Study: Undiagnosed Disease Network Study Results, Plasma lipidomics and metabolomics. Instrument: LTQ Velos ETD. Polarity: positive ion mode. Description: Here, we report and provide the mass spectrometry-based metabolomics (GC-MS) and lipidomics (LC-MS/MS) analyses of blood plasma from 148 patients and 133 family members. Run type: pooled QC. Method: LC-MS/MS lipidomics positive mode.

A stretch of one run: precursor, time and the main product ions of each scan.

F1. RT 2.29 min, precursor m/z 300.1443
++++ (over 50%) | 283.2113 / 300.1428
++ (5 to 20%) | 168.0169 / 271.2685 / 282.1877
+ (up to 5%) | 161.9993 / 240.0644 / 242.1989 / 254.2253 / 256.1705 / 268.1949 / 270.1758 / 272.1148 / 283.8384

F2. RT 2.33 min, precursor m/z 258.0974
++++ (over 50%) | 104.1078 / 116.9869
+++ (20 to 50%) | 211.2225 / 239.1709 / 240.1398
++ (5 to 20%) | 183.0096 / 198.1069 / 199.0638 / 212.2493 / 230.0568 / 241.1739
+ (up to 5%) | 182.1024 / 216.0912

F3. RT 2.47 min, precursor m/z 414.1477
++++ (over 50%) | 301.1408 / 414.1475
+++ (20 to 50%) | 189.0157 / 221.1073 / 366.1810
++ (5 to 20%) | 128.9533 / 171.0053 / 269.0741 / 302.1441
+ (up to 5%) | 209.0780 / 281.1372

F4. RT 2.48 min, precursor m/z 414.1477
++++ (over 50%) | 301.1285
+++ (20 to 50%) | 339.2000 / 366.0974
++ (5 to 20%) | 142.9172 / 269.1241 / 281.1327 / 302.2296 / 325.2121 / 331.0327 / 332.1380 / 340.1131 / 395.2323 / 396.2521 / 405.3354

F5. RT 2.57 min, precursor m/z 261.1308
++++ (over 50%) | 179.0567 / 201.1061 / 261.1341
+++ (20 to 50%) | 215.1897 / 217.2574 / 243.2982
++ (5 to 20%) | 86.1127 / 129.0897 / 163.1674 / 187.2025 / 204.2580 / 216.1388 / 219.0022 / 229.2105

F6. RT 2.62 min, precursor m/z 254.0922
++++ (over 50%) | 172.1115 / 195.1618 / 235.1935 / 236.2738
+++ (20 to 50%) | 103.0352 / 171.1257 / 193.1180 / 194.1203 / 222.2186 / 237.1448
++ (5 to 20%) | 177.2095 / 179.1411 / 191.1398 / 208.1531

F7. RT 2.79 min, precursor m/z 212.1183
++++ (over 50%) | 194.1584
+++ (20 to 50%) | 153.1213 / 193.0921 / 195.1880
++ (5 to 20%) | 109.1437 / 119.1480 / 125.0125 / 148.1945 / 166.1641 / 170.1387 / 171.0625
+ (up to 5%) | 135.1332 / 185.0390

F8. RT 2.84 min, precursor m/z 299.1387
++++ (over 50%) | 281.1536
+++ (20 to 50%) | 258.2329
++ (5 to 20%) | 156.8112 / 199.0167 / 211.0980 / 225.1898 / 238.8975 / 240.1797 / 243.0990 / 253.1338 / 257.1587 / 263.2562 / 267.2526 / 282.2102

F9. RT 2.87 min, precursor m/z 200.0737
++++ (over 50%) | 139.8497 / 158.9804 / 182.1652 / 183.1908
+++ (20 to 50%) | 132.1292 / 158.0010
++ (5 to 20%) | 99.0963 / 141.0017 / 172.1786

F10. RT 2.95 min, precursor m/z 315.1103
++++ (over 50%) | 255.1198
+++ (20 to 50%) | 283.0938 / 297.1334
++ (5 to 20%) | 85.0561 / 153.0894 / 256.1584
+ (up to 5%) | 274.2224 / 298.1413

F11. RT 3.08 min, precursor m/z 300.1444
++++ (over 50%) | 283.0534
++ (5 to 20%) | 281.9886
+ (up to 5%) | 259.1259

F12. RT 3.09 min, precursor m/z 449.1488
++++ (over 50%) | 337.0237 / 393.0863
++ (5 to 20%) | 260.9925 / 367.0807 / 449.1455

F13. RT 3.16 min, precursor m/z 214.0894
++++ (over 50%) | 197.2346
+++ (20 to 50%) | 196.0989
++ (5 to 20%) | 106.1425 / 138.1626 / 141.1180 / 157.9151 / 161.1896 / 171.1542
+ (up to 5%) | 108.9961 / 163.9252

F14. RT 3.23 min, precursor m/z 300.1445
++++ (over 50%) | 283.1050
++ (5 to 20%) | 169.1391 / 282.3105
+ (up to 5%) | 255.0737

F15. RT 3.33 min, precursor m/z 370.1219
++++ (over 50%) | 322.1252
+++ (20 to 50%) | 311.3321 / 338.1885 / 351.4171 / 352.3144
++ (5 to 20%) | 147.1340 / 161.1883 / 189.1528 / 247.2869 / 257.2696 / 259.1216 / 294.0789 / 310.1377 / 312.1904

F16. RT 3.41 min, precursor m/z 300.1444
++++ (over 50%) | 283.1121
++ (5 to 20%) | 239.9736 / 258.9361 / 282.2719

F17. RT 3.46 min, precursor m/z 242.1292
++++ (over 50%) | 168.0575
+++ (20 to 50%) | 186.0681

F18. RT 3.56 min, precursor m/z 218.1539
++++ (over 50%) | 58.0557 / 126.0994 / 158.0123 / 159.1029 / 169.2163 / 171.1245 / 177.0197 / 200.1062
+++ (20 to 50%) | 140.0948 / 161.0477 / 176.1604 / 187.1606 / 199.0814
++ (5 to 20%) | 174.2076

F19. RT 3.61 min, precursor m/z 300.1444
++++ (over 50%) | 283.1506
++ (5 to 20%) | 259.0311 / 282.1655
+ (up to 5%) | 199.0580 / 265.2544

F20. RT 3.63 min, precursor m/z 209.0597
++++ (over 50%) | 148.9796 / 190.9951
+++ (20 to 50%) | 167.0012

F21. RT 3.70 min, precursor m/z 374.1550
++++ (over 50%) | 176.0720
+++ (20 to 50%) | 177.1396
++ (5 to 20%) | 148.1019 / 338.1212
+ (up to 5%) | 356.3763

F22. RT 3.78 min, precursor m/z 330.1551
++++ (over 50%) | 271.2702
+++ (20 to 50%) | 185.9934 / 270.1252 / 298.1672 / 312.2251 / 313.1469
++ (5 to 20%) | 145.0855 / 230.9563 / 248.0497 / 251.1366 / 252.0726 / 253.1328 / 253.9775 / 288.9071

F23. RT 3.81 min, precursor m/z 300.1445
++++ (over 50%) | 283.1255
+++ (20 to 50%) | 282.2706
++ (5 to 20%) | 159.1976 / 185.2393 / 239.1411 / 253.2632 / 258.1754 / 258.9429 / 265.2899
+ (up to 5%) | 168.0760 / 206.0836 / 211.0427 / 272.3296 / 284.1443

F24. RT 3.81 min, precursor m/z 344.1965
++++ (over 50%) | 284.1939
+++ (20 to 50%) | 285.2017
++ (5 to 20%) | 104.9917 / 106.0220 / 144.1017 / 145.1056 / 164.1516 / 181.1581 / 182.1611 / 221.7607 / 262.8982 / 283.1918 / 302.8385 / 312.0997

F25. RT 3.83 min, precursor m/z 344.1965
++++ (over 50%) | 285.2558 / 327.2730
+++ (20 to 50%) | 284.2916 / 326.1078
++ (5 to 20%) | 85.1012 / 165.1606 / 212.2567 / 262.9259 / 280.3123 / 283.2939 / 286.2929 / 286.9115 / 288.1713 / 303.0479

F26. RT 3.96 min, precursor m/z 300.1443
++++ (over 50%) | 283.1701
++ (5 to 20%) | 282.2549

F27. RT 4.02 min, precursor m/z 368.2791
++++ (over 50%) | 85.0338 / 189.1978 / 207.1127 / 309.1785 / 368.2832
++ (5 to 20%) | 133.1776 / 147.1285 / 157.0913 / 163.1529 / 241.2070 / 253.2215 / 308.1284 / 350.3236 / 351.3224

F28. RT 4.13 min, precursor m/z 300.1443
++++ (over 50%) | 283.1640
++ (5 to 20%) | 225.2451 / 227.1981 / 240.0766 / 241.1573 / 241.9883 / 258.9986 / 282.2705

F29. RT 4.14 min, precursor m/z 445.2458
++++ (over 50%) | 445.2437
+++ (20 to 50%) | 300.1447 / 341.0173 / 427.3201
++ (5 to 20%) | 145.1045 / 197.0807 / 204.9428 / 242.8115 / 303.1710 / 331.2267 / 359.0336 / 362.9315 / 385.3111 / 409.3113

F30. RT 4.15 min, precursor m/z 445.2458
++++ (over 50%) | 427.3826 / 429.0720
++ (5 to 20%) | 333.1241 / 362.9244 / 385.1512 / 386.8724 / 401.1243 / 409.3203 / 426.7631 / 428.4596 / 436.8506
+ (up to 5%) | 399.3386

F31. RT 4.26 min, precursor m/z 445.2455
++++ (over 50%) | 341.0182 / 445.2464
+++ (20 to 50%) | 300.1441 / 359.0274 / 409.3089 / 427.3226
++ (5 to 20%) | 121.9596 / 140.9522 / 186.0243 / 204.9352 / 301.1454 / 303.1726 / 385.3035 / 404.3658

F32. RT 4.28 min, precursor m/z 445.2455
++++ (over 50%) | 427.3431 / 429.0485
++ (5 to 20%) | 341.0301 / 363.0343 / 385.0938 / 387.0305 / 409.3913
+ (up to 5%) | 329.2340 / 333.1876 / 401.2977

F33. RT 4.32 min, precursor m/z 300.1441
++++ (over 50%) | 283.2032
+++ (20 to 50%) | 242.1698 / 258.9460 / 282.2539
++ (5 to 20%) | 204.1999 / 205.1779 / 214.1478 / 239.2198 / 240.0550 / 240.9408 / 253.2042 / 264.1212 / 276.8585 / 281.2449

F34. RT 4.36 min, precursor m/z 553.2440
++++ (over 50%) | 439.1280 / 495.1908
+++ (20 to 50%) | 369.1828
++ (5 to 20%) | 164.9189 / 296.9731 / 380.7447 / 469.9928
+ (up to 5%) | 135.9128 / 195.0184 / 195.0386 / 349.6924 / 466.8683

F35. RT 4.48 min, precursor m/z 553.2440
++++ (over 50%) | 495.1913
+++ (20 to 50%) | 439.1290
++ (5 to 20%) | 313.1260 / 369.1817
+ (up to 5%) | 193.7998 / 193.8380 / 215.0445 / 216.8525 / 283.1089 / 330.8908

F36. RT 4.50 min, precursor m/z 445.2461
++++ (over 50%) | 429.0705
+++ (20 to 50%) | 386.9768 / 426.8654 / 427.4708
++ (5 to 20%) | 362.9107 / 385.1158 / 399.3904 / 403.9112 / 409.4289
+ (up to 5%) | 340.9869

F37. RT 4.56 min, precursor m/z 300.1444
++++ (over 50%) | 230.1028 / 258.2202 / 283.3060
+++ (20 to 50%) | 214.0096 / 240.0350 / 258.9834 / 272.2108
++ (5 to 20%) | 111.0935 / 125.1157 / 186.0778 / 201.1035 / 207.2562 / 250.2724 / 254.1412

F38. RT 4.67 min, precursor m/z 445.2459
++++ (over 50%) | 429.0335
+++ (20 to 50%) | 427.4201
++ (5 to 20%) | 333.0685 / 359.3691 / 362.9723 / 386.9429 / 391.3768 / 409.2623 / 426.7459
+ (up to 5%) | 263.2134 / 385.0787

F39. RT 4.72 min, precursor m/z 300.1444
++++ (over 50%) | 282.2683 / 283.2814
++ (5 to 20%) | 160.1766 / 168.0487 / 199.1572 / 207.7666 / 240.1218 / 241.2897 / 242.1222 / 255.9836 / 256.9133 / 258.8875 / 285.0512
+ (up to 5%) | 214.8896

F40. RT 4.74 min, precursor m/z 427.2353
++++ (over 50%) | 185.1738 / 315.3487 / 409.2913 / 410.3184
+++ (20 to 50%) | 269.2524 / 297.2622
++ (5 to 20%) | 203.1041 / 314.3876 / 345.0872 / 367.1568 / 368.9685 / 386.1695 / 391.3229
+ (up to 5%) | 383.0655

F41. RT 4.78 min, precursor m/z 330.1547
++++ (over 50%) | 186.1387 / 266.2489 / 311.3167 / 313.2664
+++ (20 to 50%) | 255.2303 / 267.2422 / 270.1223 / 272.1849 / 288.1237 / 289.0168 / 306.8592
++ (5 to 20%) | 131.1738 / 162.9729 / 198.1888

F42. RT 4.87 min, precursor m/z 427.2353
++++ (over 50%) | 185.1094 / 315.2118
+++ (20 to 50%) | 203.1897 / 297.2120 / 409.2549 / 410.2794
++ (5 to 20%) | 269.2241 / 345.0537 / 367.1832 / 391.2441
+ (up to 5%) | 384.2793

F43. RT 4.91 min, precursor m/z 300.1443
++++ (over 50%) | 282.1461 / 283.1260
+++ (20 to 50%) | 240.0322 / 272.2687 / 277.1353
++ (5 to 20%) | 186.0742 / 192.2025 / 197.1417 / 199.0889 / 208.2024 / 241.9807 / 243.2500 / 257.9231 / 259.0312

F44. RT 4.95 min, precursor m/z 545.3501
++++ (over 50%) | 96.0805
+++ (20 to 50%) | 97.0839
++ (5 to 20%) | 128.9533 / 184.0725 / 211.0004 / 227.0823 / 345.1374 / 357.1507 / 371.1627 / 377.2000 / 408.9827 / 415.3982 / 417.3499 / 527.3007

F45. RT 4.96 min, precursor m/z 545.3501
++++ (over 50%) | 485.1946 / 527.4091
+++ (20 to 50%) | 484.0350 / 487.1233 / 501.0755 / 526.5895 / 528.2835
++ (5 to 20%) | 377.2930 / 449.5501 / 486.2006 / 488.2234 / 489.1279 / 510.3477 / 518.8640

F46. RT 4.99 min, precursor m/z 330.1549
++++ (over 50%) | 186.1780 / 311.2210 / 312.2978 / 313.2323
+++ (20 to 50%) | 187.1737 / 209.1273 / 252.9325 / 254.0835 / 255.1136 / 269.3247 / 270.2147 / 272.2872 / 288.8575 / 321.0346

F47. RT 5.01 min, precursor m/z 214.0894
++++ (over 50%) | 86.1181 / 172.1706 / 185.9463
+++ (20 to 50%) | 80.8959 / 99.1163 / 154.0031 / 158.0723 / 172.9982 / 182.0023 / 197.1233
++ (5 to 20%) | 88.1256 / 138.0128 / 168.0515 / 170.9812

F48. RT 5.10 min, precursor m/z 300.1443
++++ (over 50%) | 282.3282 / 283.2772
+++ (20 to 50%) | 240.0885 / 241.2098 / 241.9882
++ (5 to 20%) | 111.0218 / 199.0341 / 219.1037 / 225.0812 / 226.2150 / 244.1148 / 269.2478 / 272.3378 / 281.3138

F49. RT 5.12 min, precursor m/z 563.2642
++++ (over 50%) | 102.1276 / 184.0724 / 283.8714 / 340.1973 / 371.1628
+++ (20 to 50%) | 107.0655 / 123.0658 / 261.1050 / 264.7561 / 281.2382 / 350.9904 / 542.5011 / 549.4836

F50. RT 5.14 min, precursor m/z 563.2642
++++ (over 50%) | 503.2112 / 505.2312 / 507.1197 / 544.4664 / 545.3436
+++ (20 to 50%) | 480.9535 / 502.4653 / 518.7932 / 536.6250 / 557.1015
++ (5 to 20%) | 459.0051 / 461.3980 / 504.2057 / 515.5000

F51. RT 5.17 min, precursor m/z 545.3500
++++ (over 50%) | 485.0635 / 487.2731 / 527.4651 / 528.3379 / 536.2779
+++ (20 to 50%) | 501.0142 / 509.2802 / 526.4136
++ (5 to 20%) | 363.0386 / 463.0006 / 488.8263 / 502.6795 / 510.1375 / 536.9734

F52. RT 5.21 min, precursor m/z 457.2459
++++ (over 50%) | 439.3493
+++ (20 to 50%) | 156.1544 / 399.1916 / 438.2900
++ (5 to 20%) | 280.9726 / 327.1921 / 343.3782 / 397.1695 / 398.2007 / 413.0688 / 416.0455 / 421.4957 / 440.2841 / 448.3186

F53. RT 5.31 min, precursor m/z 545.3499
++++ (over 50%) | 487.1736 / 527.4278
+++ (20 to 50%) | 484.9521 / 501.9510 / 509.4734 / 526.5286 / 534.1078 / 536.4268
++ (5 to 20%) | 245.2711 / 355.2702 / 365.0104 / 433.2763 / 449.2236 / 504.1361

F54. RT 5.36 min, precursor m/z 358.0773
++++ (over 50%) | 210.0373 / 358.0773
+++ (20 to 50%) | 322.1007

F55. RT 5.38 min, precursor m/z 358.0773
++++ (over 50%) | 322.0821
+++ (20 to 50%) | 358.0747

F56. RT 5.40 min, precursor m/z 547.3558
++++ (over 50%) | 529.4517 / 530.4047
+++ (20 to 50%) | 528.5958
++ (5 to 20%) | 371.2263 / 403.2098 / 487.1320 / 489.1648 / 503.0493 / 531.0544 / 538.9506 / 547.3487
+ (up to 5%) | 488.1212

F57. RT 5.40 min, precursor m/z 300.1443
++++ (over 50%) | 283.1598
+++ (20 to 50%) | 200.0869 / 239.9874 / 253.2837 / 256.9615 / 259.0429 / 264.3140 / 281.2770 / 282.2374
++ (5 to 20%) | 165.1412 / 229.2037 / 230.0157 / 242.1152 / 263.2732

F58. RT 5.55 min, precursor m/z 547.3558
++++ (over 50%) | 529.4333 / 530.4239
++ (5 to 20%) | 371.1988 / 487.2032 / 528.6680 / 537.8647 / 538.5248
+ (up to 5%) | 511.3279

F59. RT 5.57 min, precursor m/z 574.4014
++++ (over 50%) | 488.3882 / 555.6696 / 556.5760 / 557.4349
+++ (20 to 50%) | 487.3764 / 514.0954 / 515.2593 / 565.2863
++ (5 to 20%) | 291.3254 / 447.3312 / 489.1417 / 493.0497 / 516.3257 / 566.1910

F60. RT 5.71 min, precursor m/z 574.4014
++++ (over 50%) | 556.4318
+++ (20 to 50%) | 555.5424 / 557.3806 / 566.0453 / 574.4067
++ (5 to 20%) | 377.1618 / 487.4750 / 488.3630 / 514.2928 / 515.0750 / 524.9736 / 538.1028 / 539.1215 / 562.3590

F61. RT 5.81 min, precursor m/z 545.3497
++++ (over 50%) | 526.5225 / 527.3338
+++ (20 to 50%) | 184.0691 / 239.1311 / 319.3203 / 329.3958 / 381.0034 / 387.2261 / 403.2917 / 428.5000 / 474.3365 / 487.1430 / 501.0038 / 528.2101

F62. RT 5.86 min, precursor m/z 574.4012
++++ (over 50%) | 555.4935 / 556.3688
+++ (20 to 50%) | 488.3116 / 557.3814
++ (5 to 20%) | 375.0806 / 377.2206 / 441.1361 / 473.3424 / 487.2630 / 511.5280 / 514.3552 / 515.4485 / 538.5598 / 565.4183

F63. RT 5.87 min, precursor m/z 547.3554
++++ (over 50%) | 529.3771 / 530.3420
+++ (20 to 50%) | 538.1487
++ (5 to 20%) | 371.1497 / 487.1663 / 528.5250 / 538.9058
+ (up to 5%) | 280.2162 / 455.2848 / 488.2830 / 489.3569

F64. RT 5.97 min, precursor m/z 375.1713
++++ (over 50%) | 319.1093 / 375.1723
+++ (20 to 50%) | 263.0468

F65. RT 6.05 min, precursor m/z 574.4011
++++ (over 50%) | 480.9731 / 488.3968 / 556.5241
+++ (20 to 50%) | 487.3584 / 555.3834 / 557.5123
++ (5 to 20%) | 265.1938 / 310.3515 / 399.0658 / 432.3139 / 447.4193 / 465.3963 / 533.4015 / 566.1199

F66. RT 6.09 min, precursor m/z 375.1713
++++ (over 50%) | 319.1093 / 375.1723
+++ (20 to 50%) | 263.0468

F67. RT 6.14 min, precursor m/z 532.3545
++++ (over 50%) | 375.1721 / 431.2346
+++ (20 to 50%) | 487.2975
+ (up to 5%) | 532.3548

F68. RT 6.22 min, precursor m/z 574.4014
++++ (over 50%) | 516.3276 / 555.4420 / 556.4332
+++ (20 to 50%) | 514.3757 / 557.4688 / 565.2999
++ (5 to 20%) | 375.2309 / 385.1957 / 481.4554 / 492.3346 / 515.3539 / 517.3311 / 539.2430 / 565.9243

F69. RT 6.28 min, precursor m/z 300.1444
++++ (over 50%) | 239.8784 / 241.2661 / 282.0872 / 283.2760
+++ (20 to 50%) | 215.1734
++ (5 to 20%) | 147.0620 / 148.1890 / 189.1937 / 209.1947 / 241.9377 / 242.7777 / 264.2498 / 265.2426 / 277.0240

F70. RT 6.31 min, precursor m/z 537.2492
++++ (over 50%) | 281.0513 / 282.0513 / 339.2508 / 340.2532 / 416.0393
+++ (20 to 50%) | 147.0649 / 149.0450 / 184.0737 / 273.0292 / 299.0609 / 300.0616 / 343.2657 / 352.3076 / 399.3061

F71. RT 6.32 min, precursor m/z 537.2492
++++ (over 50%) | 479.1817 / 519.4393 / 520.1478 / 528.0889
+++ (20 to 50%) | 504.1613 / 518.3486
++ (5 to 20%) | 280.9740 / 282.0556 / 339.1658 / 340.2523 / 361.1783 / 477.2987 / 501.5160 / 528.9400

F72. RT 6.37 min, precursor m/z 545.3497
++++ (over 50%) | 184.0762 / 526.3631 / 527.3297
++ (5 to 20%) | 185.0268

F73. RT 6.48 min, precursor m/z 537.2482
++++ (over 50%) | 479.1679 / 519.5909
+++ (20 to 50%) | 520.2919 / 528.4110
++ (5 to 20%) | 255.1185 / 256.1791 / 282.0608 / 339.3437 / 340.2580 / 477.3343 / 500.4987 / 501.5212 / 504.2139 / 518.2726

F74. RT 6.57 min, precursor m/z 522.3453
++++ (over 50%) | 184.0688 / 503.3964 / 504.3542
+++ (20 to 50%) | 185.0644 / 485.3825
++ (5 to 20%) | 186.0282 / 457.4200 / 458.4337 / 467.3734 / 468.3812 / 486.3827

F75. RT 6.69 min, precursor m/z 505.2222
++++ (over 50%) | 104.1066 / 146.9812 / 172.0793 / 385.2752 / 407.2637 / 425.2689 / 445.2681 / 468.3888 / 487.2192
+++ (20 to 50%) | 97.1002 / 163.0152 / 195.0048 / 273.9556 / 445.2203

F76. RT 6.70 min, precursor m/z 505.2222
++++ (over 50%) | 487.3959
+++ (20 to 50%) | 445.1909 / 486.4738 / 488.3366
++ (5 to 20%) | 362.3089 / 363.3586 / 407.2064 / 446.2966 / 468.4262 / 469.4745 / 474.9749

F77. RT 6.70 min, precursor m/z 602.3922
++++ (over 50%) | 104.1067
++ (5 to 20%) | 133.0855 / 177.1107 / 184.0732 / 367.0240 / 439.2002 / 483.2538 / 486.2788 / 543.1804 / 602.3941
+ (up to 5%) | 116.1558 / 419.1854

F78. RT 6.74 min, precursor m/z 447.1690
++++ (over 50%) | 336.1873 / 391.1248 / 392.1469
+++ (20 to 50%) | 259.0026 / 272.2274 / 279.0883 / 335.0643 / 429.3558
++ (5 to 20%) | 215.1715 / 216.2337 / 223.0916 / 280.0993 / 411.3960 / 430.4223

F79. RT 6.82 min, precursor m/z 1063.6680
++++ (over 50%) | 104.1068 / 184.0733 / 544.3389
+++ (20 to 50%) | 483.2484 / 484.2519 / 485.2541 / 520.3403
++ (5 to 20%) | 105.1100 / 502.3296 / 526.3294 / 542.3227 / 543.3257

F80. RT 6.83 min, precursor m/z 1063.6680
++++ (over 50%) | 520.3556 / 544.3533
+++ (20 to 50%) | 542.3831 / 543.3897 / 623.4538 / 647.4783
++ (5 to 20%) | 483.2904 / 484.3021 / 502.3474 / 526.3386 / 534.3756 / 558.4038

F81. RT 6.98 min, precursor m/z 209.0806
++++ (over 50%) | 149.0259 / 190.9466
+++ (20 to 50%) | 166.9716

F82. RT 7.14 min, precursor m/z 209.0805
++++ (over 50%) | 149.0078 / 167.0172 / 191.0159

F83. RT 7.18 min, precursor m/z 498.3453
++++ (over 50%) | 184.0580 / 479.3716
+++ (20 to 50%) | 185.0163 / 480.3063
++ (5 to 20%) | 186.0387

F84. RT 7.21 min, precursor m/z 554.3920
++++ (over 50%) | 255.2319
+++ (20 to 50%) | 104.1066 / 133.0853 / 184.0725 / 298.0135 / 498.2290
++ (5 to 20%) | 124.9997 / 170.0525 / 257.9796 / 377.1245

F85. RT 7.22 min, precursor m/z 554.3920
++++ (over 50%) | 496.3484 / 537.4385
++ (5 to 20%) | 535.5656 / 536.4205

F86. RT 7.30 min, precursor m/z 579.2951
++++ (over 50%) | 465.1620 / 560.4874
+++ (20 to 50%) | 523.2637 / 561.4369
++ (5 to 20%) | 301.0930 / 355.1215 / 376.3654 / 518.3287 / 519.3153 / 521.2316 / 542.4244 / 543.4793
+ (up to 5%) | 524.4330

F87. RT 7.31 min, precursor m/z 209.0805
++++ (over 50%) | 149.0127 / 191.0137
+++ (20 to 50%) | 166.9891

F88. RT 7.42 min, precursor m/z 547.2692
++++ (over 50%) | 528.3843 / 529.3693
+++ (20 to 50%) | 184.0640 / 530.3878
++ (5 to 20%) | 487.4058

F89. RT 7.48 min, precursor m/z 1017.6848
++++ (over 50%) | 184.0733
+++ (20 to 50%) | 496.3402
++ (5 to 20%) | 104.1068 / 478.3295 / 522.3559

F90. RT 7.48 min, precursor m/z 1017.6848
++++ (over 50%) | 496.3201 / 522.2955
+++ (20 to 50%) | 625.4317
++ (5 to 20%) | 478.3171 / 504.3202 / 510.3275 / 536.3196 / 679.3411

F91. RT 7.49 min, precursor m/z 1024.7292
++++ (over 50%) | 184.0734
+++ (20 to 50%) | 496.3405
++ (5 to 20%) | 104.1069 / 529.3997
+ (up to 5%) | 478.3301
